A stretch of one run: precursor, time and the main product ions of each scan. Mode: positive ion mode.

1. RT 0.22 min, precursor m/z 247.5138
• 62.929: 1.00
• 64.927: 0.32
• 67.054: 0.08
• 67.933: 0.06
• 70.064: 0.05
• 72.936: 0.07
• 77.038: 0.26
• 79.054: 0.10
• 89.059: 0.07
• 90.976: 0.07
• 91.054: 0.13
• 97.065: 0.06
• 105.069: 0.05
• 112.894: 0.05
• 190.911: 0.06

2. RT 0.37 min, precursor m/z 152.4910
• 62.059: 0.10
• 62.928: 0.10
• 64.927: 0.06
• 65.038: 0.09
• 67.053: 0.26
• 69.069: 0.08
• 70.066: 0.06
• 73.027: 0.12
• 77.038: 0.26
• 79.054: 0.13
• 80.053: 0.08
• 80.947: 0.15
• 81.069: 0.44
• 82.944: 0.05
• 83.049: 0.06
• 84.080: 0.59
• 85.063: 0.07
• 87.045: 0.14
• 89.059: 0.24
• 90.975: 0.37
• 91.052: 0.08
• 95.085: 0.09
• 99.043: 0.13
• 101.023: 0.05
• 102.091: 1.00
• 103.095: 0.08
• 105.069: 0.06
• 106.951: 0.05
• 107.049: 0.06
• 115.039: 0.09
• 123.080: 0.05
• 123.116: 0.23
• 128.105: 0.08
• 133.085: 0.06
• 145.050: 0.10
• 146.095: 0.05

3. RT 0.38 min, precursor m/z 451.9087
• 62.059: 0.08
• 62.929: 0.08
• 65.038: 0.08
• 67.054: 0.19
• 69.069: 0.08
• 70.066: 0.05
• 71.049: 0.06
• 73.028: 0.13
• 77.038: 0.15
• 79.054: 0.18
• 80.947: 0.13
• 81.069: 0.41
• 84.080: 0.53
• 85.064: 0.07
• 85.084: 0.05
• 87.044: 0.10
• 89.060: 0.25
• 90.976: 0.36
• 91.054: 0.17
• 93.069: 0.05
• 95.085: 0.08
• 99.043: 0.12
• 102.091: 1.00
• 115.038: 0.06
• 123.115: 0.25
• 128.107: 0.06
• 133.085: 0.07
• 145.048: 0.07
• 158.962: 0.13
• 159.064: 0.10
• 166.158: 0.06
• 184.169: 0.05
• 202.106: 0.12
• 216.121: 0.10
• 216.921: 0.16
• 226.951: 0.33

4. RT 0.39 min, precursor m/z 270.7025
• 62.053: 0.08
• 67.047: 0.14
• 69.062: 0.06
• 71.042: 0.04
• 73.021: 0.10
• 77.030: 0.10
• 79.046: 0.12
• 80.046: 0.04
• 80.939: 0.16
• 81.061: 0.34
• 82.063: 0.04
• 84.072: 0.50
• 85.056: 0.07
• 87.035: 0.09
• 89.050: 0.18
• 90.966: 0.18
• 91.045: 0.07
• 93.061: 0.05
• 95.075: 0.07
• 99.033: 0.12
• 101.013: 0.04
• 102.080: 1.00
• 103.084: 0.08
• 115.027: 0.05
• 123.103: 0.23
• 128.094: 0.06
• 133.071: 0.05
• 145.034: 0.05
• 158.947: 0.06
• 159.049: 0.08
• 166.142: 0.05
• 184.150: 0.07
• 202.086: 0.11
• 216.100: 0.12
• 216.900: 0.09
• 226.928: 0.16

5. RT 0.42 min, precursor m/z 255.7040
• 62.059: 0.07
• 65.037: 0.06
• 67.053: 0.19
• 69.070: 0.06
• 70.065: 0.07
• 73.028: 0.12
• 77.038: 0.10
• 79.054: 0.13
• 80.947: 0.17
• 81.069: 0.41
• 82.944: 0.05
• 84.080: 0.61
• 85.065: 0.08
• 85.084: 0.05
• 87.043: 0.13
• 89.059: 0.22
• 90.976: 0.19
• 91.054: 0.07
• 93.069: 0.05
• 95.085: 0.09
• 99.043: 0.12
• 102.091: 1.00
• 115.039: 0.07
• 123.041: 0.05
• 123.116: 0.22
• 128.106: 0.06
• 133.086: 0.06
• 145.048: 0.05
• 158.963: 0.07
• 159.064: 0.08
• 166.158: 0.07
• 184.170: 0.05
• 202.106: 0.14
• 216.122: 0.12
• 216.922: 0.10
• 226.950: 0.08

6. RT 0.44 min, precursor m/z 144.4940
• 62.055: 0.12
• 65.032: 0.13
• 67.048: 0.25
• 69.027: 0.06
• 69.063: 0.16
• 70.058: 0.09
• 71.043: 0.06
• 73.022: 0.18
• 77.032: 0.23
• 79.047: 0.24
• 80.047: 0.07
• 80.941: 0.37
• 81.062: 0.47
• 82.064: 0.06
• 82.937: 0.11
• 83.042: 0.07
• 84.073: 0.69
• 85.057: 0.10
• 87.036: 0.16
• 89.052: 0.34
• 90.968: 0.17
• 91.046: 0.16
• 93.062: 0.10
• 95.077: 0.14
• 99.035: 0.24
• 102.082: 1.00
• 105.061: 0.09
• 106.057: 0.06
• 109.055: 0.06
• 115.030: 0.10
• 115.044: 0.07
• 119.074: 0.07
• 123.069: 0.06
• 123.106: 0.25
• 128.077: 0.06
• 133.075: 0.08

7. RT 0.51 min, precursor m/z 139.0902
• 62.059: 0.08
• 62.929: 0.07
• 64.927: 0.04
• 65.038: 0.08
• 67.054: 0.15
• 69.070: 0.08
• 70.065: 0.08
• 72.936: 0.06
• 73.028: 0.06
• 77.037: 0.17
• 79.054: 0.13
• 80.051: 0.04
• 80.947: 0.10
• 81.069: 0.53
• 82.944: 0.06
• 84.080: 0.68
• 85.065: 0.10
• 91.054: 0.09
• 94.066: 0.05
• 95.084: 0.11
• 96.921: 0.08
• 99.043: 0.18
• 101.022: 0.07
• 102.033: 0.04
• 102.091: 1.00
• 103.093: 0.04
• 112.895: 0.06
• 115.037: 0.07
• 115.052: 0.04
• 123.115: 0.27
• 123.938: 0.06
• 128.105: 0.06

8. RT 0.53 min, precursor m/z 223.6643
• 62.060: 0.07
• 62.928: 0.06
• 65.037: 0.08
• 67.054: 0.17
• 68.050: 0.04
• 69.034: 0.04
• 69.070: 0.09
• 70.065: 0.06
• 73.028: 0.04
• 77.038: 0.19
• 79.054: 0.16
• 80.948: 0.03
• 81.069: 0.50
• 82.069: 0.04
• 84.080: 0.50
• 85.063: 0.05
• 85.083: 0.04
• 87.043: 0.06
• 89.059: 0.06
• 91.053: 0.06
• 95.084: 0.06
• 98.060: 0.03
• 99.044: 0.16
• 100.075: 0.03
• 101.023: 0.06
• 102.091: 1.00
• 103.094: 0.05
• 112.894: 0.03
• 115.038: 0.06
• 123.116: 0.29
• 145.049: 0.17
• 159.064: 0.05
• 184.169: 0.04
• 190.909: 0.03
• 202.107: 0.18
• 216.121: 0.13

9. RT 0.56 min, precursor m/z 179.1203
• 62.059: 0.08
• 62.928: 0.34
• 64.927: 0.09
• 65.039: 0.10
• 67.053: 0.13
• 69.068: 0.14
• 73.027: 0.05
• 77.038: 0.27
• 79.053: 0.15
• 80.048: 0.05
• 80.058: 0.05
• 80.947: 0.04
• 81.069: 0.59
• 83.085: 0.09
• 84.080: 0.77
• 85.063: 0.07
• 87.043: 0.04
• 89.059: 0.10
• 90.975: 0.06
• 91.053: 0.11
• 93.069: 0.08
• 95.085: 0.11
• 99.043: 0.14
• 100.111: 0.10
• 101.023: 0.05
• 102.091: 1.00
• 103.093: 0.05
• 105.070: 0.07
• 115.039: 0.07
• 115.052: 0.06
• 123.116: 0.39
• 128.106: 0.06
• 145.049: 0.15
• 158.963: 0.05
• 159.063: 0.08
• 166.157: 0.05

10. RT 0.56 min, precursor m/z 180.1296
• 62.060: 0.09
• 62.928: 0.44
• 64.926: 0.16
• 65.038: 0.14
• 67.053: 0.31
• 69.069: 0.13
• 70.065: 0.09
• 72.937: 0.05
• 73.027: 0.07
• 77.038: 0.35
• 79.053: 0.19
• 80.050: 0.06
• 80.946: 0.08
• 81.070: 0.72
• 83.085: 0.07
• 84.080: 0.92
• 85.065: 0.06
• 87.043: 0.07
• 89.057: 0.11
• 90.975: 0.06
• 91.054: 0.17
• 95.084: 0.12
• 96.079: 0.06
• 96.922: 0.06
• 99.043: 0.21
• 100.111: 0.13
• 101.022: 0.05
• 102.090: 1.00
• 114.091: 0.07
• 115.038: 0.12
• 115.051: 0.06
• 123.115: 0.38
• 128.106: 0.05
• 145.048: 0.20
• 159.064: 0.16
• 166.157: 0.08

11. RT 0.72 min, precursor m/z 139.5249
• 62.928: 1.00
• 64.927: 0.39
• 65.038: 0.10
• 67.053: 0.15
• 69.070: 0.07
• 70.064: 0.06
• 73.028: 0.09
• 77.038: 0.27
• 79.053: 0.13
• 81.069: 0.21
• 84.080: 0.22
• 87.043: 0.09
• 89.060: 0.08
• 90.975: 0.16
• 91.053: 0.10
• 95.084: 0.13
• 99.043: 0.08
• 102.090: 0.39
• 105.070: 0.09
• 107.048: 0.06
• 107.083: 0.06
• 112.896: 0.06
• 115.038: 0.06
• 123.116: 0.15

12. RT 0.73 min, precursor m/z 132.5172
• 62.928: 1.00
• 64.926: 0.31
• 65.038: 0.09
• 67.054: 0.13
• 69.069: 0.05
• 72.937: 0.07
• 77.038: 0.26
• 79.054: 0.14
• 81.069: 0.25
• 84.081: 0.24
• 87.043: 0.05
• 89.059: 0.05
• 90.976: 0.07
• 91.054: 0.13
• 95.084: 0.08
• 99.043: 0.07
• 102.091: 0.24
• 115.038: 0.06
• 123.117: 0.17

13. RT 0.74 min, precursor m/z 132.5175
• 62.928: 1.00
• 64.927: 0.38
• 67.053: 0.12
• 70.065: 0.09
• 72.936: 0.08
• 77.038: 0.18
• 79.054: 0.07
• 81.069: 0.25
• 84.080: 0.22
• 87.042: 0.07
• 89.060: 0.09
• 90.976: 0.12
• 91.053: 0.14
• 95.086: 0.06
• 99.043: 0.09
• 102.090: 0.26
• 105.068: 0.05
• 115.038: 0.07
• 115.052: 0.06
• 123.115: 0.11

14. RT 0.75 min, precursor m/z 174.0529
• 62.928: 1.00
• 64.927: 0.30
• 65.038: 0.10
• 67.054: 0.09
• 69.068: 0.11
• 73.028: 0.07
• 77.039: 0.25
• 79.054: 0.17
• 81.070: 0.27
• 84.081: 0.28
• 87.042: 0.07
• 89.058: 0.06
• 90.976: 0.12
• 91.054: 0.12
• 99.042: 0.15
• 102.091: 0.34
• 107.049: 0.08
• 109.065: 0.06
• 112.895: 0.06
• 115.038: 0.06
• 123.116: 0.14
• 158.963: 0.08
• 159.064: 0.06

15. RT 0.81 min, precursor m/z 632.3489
• 62.928: 1.00
• 64.927: 0.42
• 65.038: 0.09
• 67.053: 0.12
• 69.069: 0.06
• 71.929: 0.06
• 77.038: 0.20
• 79.054: 0.13
• 81.069: 0.14
• 84.080: 0.18
• 87.042: 0.05
• 89.061: 0.06
• 90.976: 0.11
• 91.054: 0.11
• 95.085: 0.06
• 99.044: 0.07
• 102.091: 0.24
• 103.095: 0.05
• 107.048: 0.06
• 123.080: 0.06
• 123.115: 0.12
• 124.077: 0.06
• 139.913: 0.06
• 190.911: 0.06
• 202.104: 0.10

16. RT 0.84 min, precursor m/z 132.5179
• 62.929: 1.00
• 64.927: 0.41
• 65.038: 0.08
• 67.054: 0.12
• 69.069: 0.05
• 72.936: 0.07
• 73.029: 0.05
• 77.038: 0.29
• 79.053: 0.09
• 81.069: 0.12
• 84.080: 0.15
• 90.976: 0.11
• 91.054: 0.14
• 94.064: 0.06
• 95.085: 0.08
• 102.091: 0.18
• 105.069: 0.06
• 123.116: 0.06

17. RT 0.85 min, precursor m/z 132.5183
• 62.928: 1.00
• 64.927: 0.38
• 65.039: 0.12
• 67.054: 0.12
• 69.070: 0.06
• 73.027: 0.08
• 77.038: 0.26
• 79.054: 0.15
• 80.052: 0.06
• 80.947: 0.08
• 81.069: 0.17
• 84.079: 0.13
• 90.976: 0.09
• 91.054: 0.12
• 93.068: 0.05
• 99.042: 0.05
• 102.091: 0.18
• 106.950: 0.05
• 115.051: 0.06
• 123.117: 0.13

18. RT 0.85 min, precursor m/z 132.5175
• 62.929: 1.00
• 64.927: 0.35
• 65.038: 0.10
• 67.054: 0.17
• 77.038: 0.22
• 79.054: 0.12
• 81.069: 0.10
• 84.080: 0.15
• 90.976: 0.14
• 91.053: 0.16
• 96.921: 0.05
• 102.091: 0.19
• 112.897: 0.05
• 123.079: 0.05
• 123.115: 0.12

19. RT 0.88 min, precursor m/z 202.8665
• 62.929: 1.00
• 64.927: 0.43
• 65.038: 0.06
• 67.055: 0.12
• 68.048: 0.06
• 73.028: 0.07
• 77.037: 0.22
• 79.053: 0.18
• 80.948: 0.07
• 81.069: 0.15
• 84.080: 0.21
• 84.960: 0.08
• 90.976: 0.11
• 91.053: 0.15
• 93.069: 0.06
• 102.090: 0.17
• 107.084: 0.06
• 112.894: 0.06
• 123.079: 0.08
• 123.115: 0.09
• 139.915: 0.08
• 158.962: 0.06

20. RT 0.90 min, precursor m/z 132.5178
• 62.928: 1.00
• 64.926: 0.37
• 65.039: 0.07
• 67.054: 0.09
• 69.069: 0.05
• 73.028: 0.06
• 77.038: 0.27
• 79.054: 0.17
• 81.069: 0.15
• 84.080: 0.20
• 84.960: 0.07
• 87.043: 0.07
• 90.975: 0.08
• 91.053: 0.14
• 94.066: 0.06
• 95.084: 0.09
• 102.090: 0.24
• 105.069: 0.06
• 123.115: 0.13

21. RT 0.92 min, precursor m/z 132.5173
• 62.929: 1.00
• 64.926: 0.36
• 65.038: 0.13
• 67.054: 0.13
• 70.064: 0.07
• 77.038: 0.25
• 79.054: 0.10
• 81.068: 0.10
• 84.079: 0.10
• 90.976: 0.15
• 91.052: 0.11
• 93.068: 0.05
• 95.084: 0.06
• 102.091: 0.14
• 107.084: 0.05
• 123.115: 0.11

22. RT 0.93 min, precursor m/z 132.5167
• 62.929: 1.00
• 64.926: 0.42
• 65.038: 0.06
• 67.054: 0.08
• 71.048: 0.08
• 72.937: 0.05
• 77.038: 0.24
• 79.054: 0.13
• 81.070: 0.11
• 84.080: 0.12
• 89.059: 0.07
• 90.976: 0.11
• 91.053: 0.17
• 102.090: 0.18
• 107.048: 0.06
• 112.894: 0.05
• 123.115: 0.05

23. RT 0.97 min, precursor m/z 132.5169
• 62.928: 1.00
• 64.927: 0.39
• 65.038: 0.07
• 67.054: 0.10
• 77.038: 0.32
• 79.054: 0.08
• 80.947: 0.05
• 81.069: 0.11
• 84.080: 0.10
• 84.959: 0.05
• 90.975: 0.13
• 91.054: 0.13
• 102.091: 0.17
• 105.069: 0.08
• 107.049: 0.09
• 112.895: 0.06

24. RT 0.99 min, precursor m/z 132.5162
• 62.928: 1.00
• 64.927: 0.50
• 65.038: 0.10
• 67.054: 0.14
• 69.070: 0.07
• 73.029: 0.05
• 77.037: 0.35
• 79.054: 0.11
• 80.948: 0.06
• 81.070: 0.17
• 84.080: 0.15
• 89.058: 0.09
• 90.977: 0.13
• 91.054: 0.13
• 93.069: 0.06
• 102.090: 0.11
• 106.950: 0.05
• 122.923: 0.07
• 123.115: 0.08

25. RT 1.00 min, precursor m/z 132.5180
• 62.929: 1.00
• 64.927: 0.34
• 65.038: 0.12
• 67.055: 0.12
• 73.028: 0.05
• 77.037: 0.22
• 79.055: 0.11
• 81.068: 0.11
• 84.080: 0.13
• 90.977: 0.12
• 91.053: 0.16
• 93.067: 0.07
• 95.084: 0.07
• 102.091: 0.16
• 107.048: 0.06
• 123.116: 0.12

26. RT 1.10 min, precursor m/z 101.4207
• 62.929: 1.00
• 64.927: 0.37
• 65.038: 0.08
• 67.053: 0.10
• 71.929: 0.05
• 72.937: 0.09
• 73.028: 0.06
• 77.038: 0.20
• 79.054: 0.09
• 80.947: 0.06
• 81.069: 0.08
• 84.080: 0.12
• 89.058: 0.09
• 90.976: 0.06
• 91.054: 0.10

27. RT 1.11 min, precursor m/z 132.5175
• 62.929: 1.00
• 64.926: 0.45
• 65.038: 0.07
• 67.053: 0.16
• 70.065: 0.06
• 77.038: 0.25
• 79.054: 0.12
• 81.068: 0.17
• 84.080: 0.08
• 87.043: 0.06
• 90.976: 0.08
• 91.053: 0.10
• 95.083: 0.06
• 96.921: 0.07
• 102.090: 0.16
• 105.068: 0.07
• 107.049: 0.06
• 109.071: 0.05

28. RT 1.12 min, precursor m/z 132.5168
• 62.928: 1.00
• 64.927: 0.46
• 65.038: 0.07
• 67.054: 0.11
• 70.064: 0.06
• 77.038: 0.19
• 79.053: 0.14
• 80.049: 0.06
• 81.069: 0.11
• 84.080: 0.11
• 89.058: 0.08
• 90.976: 0.12
• 91.053: 0.15
• 93.069: 0.05
• 95.084: 0.08
• 102.090: 0.16
• 107.049: 0.06
• 123.080: 0.08
• 123.115: 0.08

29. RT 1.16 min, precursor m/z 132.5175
• 62.929: 1.00
• 64.926: 0.41
• 65.038: 0.11
• 67.054: 0.11
• 69.032: 0.06
• 71.049: 0.05
• 72.936: 0.06
• 73.027: 0.07
• 77.038: 0.24
• 79.054: 0.13
• 81.070: 0.08
• 84.080: 0.11
• 90.975: 0.07
• 91.053: 0.11
• 102.091: 0.06
• 105.069: 0.05

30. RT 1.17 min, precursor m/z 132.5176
• 62.929: 1.00
• 64.927: 0.39
• 65.037: 0.06
• 67.054: 0.09
• 69.069: 0.05
• 71.048: 0.06
• 72.936: 0.05
• 73.028: 0.08
• 77.038: 0.19
• 78.042: 0.06
• 79.053: 0.12
• 81.069: 0.16
• 84.080: 0.08
• 90.976: 0.09
• 91.054: 0.17
• 93.069: 0.09
• 102.090: 0.09
• 105.068: 0.07
• 107.047: 0.05
• 112.896: 0.05
• 123.116: 0.07

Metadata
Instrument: 6540 Q-TOF LC/MS
Preparation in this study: Purified toxin standards analysed by reverse-phase LC-MS/MS on an Agilent 6540 Q-TOF.
Run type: standard
Material: azaspiracid AZA-10
Project: MetaboLights MTBLS599 - GNPS Marine toxins spectral database for dereplication purpose
MassIVE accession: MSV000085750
